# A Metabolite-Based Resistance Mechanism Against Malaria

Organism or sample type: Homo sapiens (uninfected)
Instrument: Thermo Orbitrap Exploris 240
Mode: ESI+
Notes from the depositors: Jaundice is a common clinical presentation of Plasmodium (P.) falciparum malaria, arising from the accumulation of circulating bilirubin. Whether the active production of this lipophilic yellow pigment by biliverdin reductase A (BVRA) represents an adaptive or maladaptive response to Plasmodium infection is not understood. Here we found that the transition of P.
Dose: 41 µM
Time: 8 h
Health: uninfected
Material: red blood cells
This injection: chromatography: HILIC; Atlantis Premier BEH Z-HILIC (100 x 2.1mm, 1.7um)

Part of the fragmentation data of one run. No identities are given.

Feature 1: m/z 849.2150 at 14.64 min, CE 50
M, 10-40% | 120.0307; 156.8343; 494.7609
S, 40-100% | 110.0714

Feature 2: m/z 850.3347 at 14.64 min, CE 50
M, 10-40% | 141.2587; 228.4318; 379.1851; 397.5054; 410.4346
S, 40-100% | 110.0715

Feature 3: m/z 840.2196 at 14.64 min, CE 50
S, 40-100% | 93.0692; 104.7063; 110.0714; 110.5840; 508.1429

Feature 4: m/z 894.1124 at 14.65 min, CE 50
M, 10-40% | 120.0808; 129.1020; 716.7933
S, 40-100% | 110.0714

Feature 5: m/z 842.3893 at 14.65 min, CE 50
S, 40-100% | 407.7607; 411.9308; 415.5379; 424.4031; 446.3290; 493.4500; 570.3298; 605.0755; 628.9039; 636.5923; 654.3669; 714.4625; 756.6575; 769.4869

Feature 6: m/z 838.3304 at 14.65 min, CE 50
S, 40-100% | 110.0714; 276.7638; 613.5339; 741.9971

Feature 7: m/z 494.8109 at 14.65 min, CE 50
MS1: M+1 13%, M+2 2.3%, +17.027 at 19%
S, 40-100% | 54.2518; 99.8739; 117.9967; 127.6031; 128.7123; 139.2528; 217.3369; 220.4651; 476.8268

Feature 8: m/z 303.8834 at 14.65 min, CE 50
W, 0-10% | 87.0478
M, 10-40% | 212.2370
S, 40-100% | 58.0650; 91.0541

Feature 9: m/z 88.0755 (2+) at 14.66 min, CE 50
W, 0-10% | 43.6428; 45.6594; 46.1196; 58.9208; 64.7059; 110.7994
M, 10-40% | 43.0178; 43.0542
S, 40-100% | 70.0651; 88.0755

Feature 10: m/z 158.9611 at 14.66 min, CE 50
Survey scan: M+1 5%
S, 40-100% | 40.9570; 43.0167; 72.0808; 131.1187

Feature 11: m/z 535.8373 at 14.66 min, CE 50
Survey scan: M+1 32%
S, 40-100% | 80.8578; 87.5882; 240.5961; 264.9616; 318.2184

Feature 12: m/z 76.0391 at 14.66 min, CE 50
S, 40-100% | 48.1915; 76.0391

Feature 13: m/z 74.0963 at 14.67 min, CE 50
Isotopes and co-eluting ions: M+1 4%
M, 10-40% | 46.0650
S, 40-100% | 74.0963

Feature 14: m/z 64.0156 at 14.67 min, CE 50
S, 40-100% | 42.5295; 49.1157; 49.6192; 54.6124

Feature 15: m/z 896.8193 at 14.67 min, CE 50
S, 40-100% | 511.3914; 654.3687

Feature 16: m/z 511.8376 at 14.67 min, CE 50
S, 40-100% | 68.6495; 69.1420; 77.9206; 92.0143; 143.2749

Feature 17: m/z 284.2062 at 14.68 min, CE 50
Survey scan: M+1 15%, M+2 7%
S, 40-100% | 59.7032; 73.3826; 84.3558; 129.6413; 169.0796; 232.2513

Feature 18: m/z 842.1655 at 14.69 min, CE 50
M, 10-40% | 733.3984
S, 40-100% | 654.3577; 655.3643; 767.4410

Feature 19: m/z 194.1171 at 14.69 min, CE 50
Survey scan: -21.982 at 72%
M, 10-40% | 55.0104; 58.0652; 107.0493; 194.1181
S, 40-100% | 135.0442

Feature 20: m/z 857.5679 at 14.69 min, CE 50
S, 40-100% | 468.5696; 688.6343

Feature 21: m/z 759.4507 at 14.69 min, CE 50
S, 40-100% | 718.9539; 747.4784; 756.8635

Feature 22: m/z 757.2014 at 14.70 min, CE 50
M, 10-40% | 466.2768
S, 40-100% | 654.3618; 684.8057; 692.7147; 749.4338; 757.2103

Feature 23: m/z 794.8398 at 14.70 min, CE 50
S, 40-100% | 84.0805; 129.1498; 493.7171; 561.0526; 608.6721

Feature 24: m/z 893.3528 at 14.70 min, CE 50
S, 40-100% | 422.8183; 654.3557; 767.4568; 820.4964

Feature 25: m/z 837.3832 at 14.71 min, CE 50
S, 40-100% | 428.6564; 506.7464; 816.2068

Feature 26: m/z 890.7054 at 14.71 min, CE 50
M, 10-40% | 524.2509; 637.3259; 655.3575; 656.3622; 693.3843; 768.4452; 772.4205; 772.9192; 813.4258; 820.4799
S, 40-100% | 553.3089; 654.3577; 767.4421; 866.5076

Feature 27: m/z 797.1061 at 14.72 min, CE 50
M, 10-40% | 400.1619; 524.2542; 637.3386; 693.3886; 737.3920; 750.4349; 768.4633; 794.7946; 795.4206
S, 40-100% | 553.3081; 654.3605; 749.4408; 767.4481; 772.4331

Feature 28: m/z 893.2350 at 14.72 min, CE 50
S, 40-100% | 654.3588; 767.4352; 806.4138

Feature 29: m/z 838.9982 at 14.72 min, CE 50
M, 10-40% | 189.0289; 275.0761; 706.1956
S, 40-100% | 110.0713; 120.0807; 129.1025

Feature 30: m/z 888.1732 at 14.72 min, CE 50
M, 10-40% | 160.8484; 541.9141
S, 40-100% | 110.0713; 129.1024; 286.0761; 824.1255
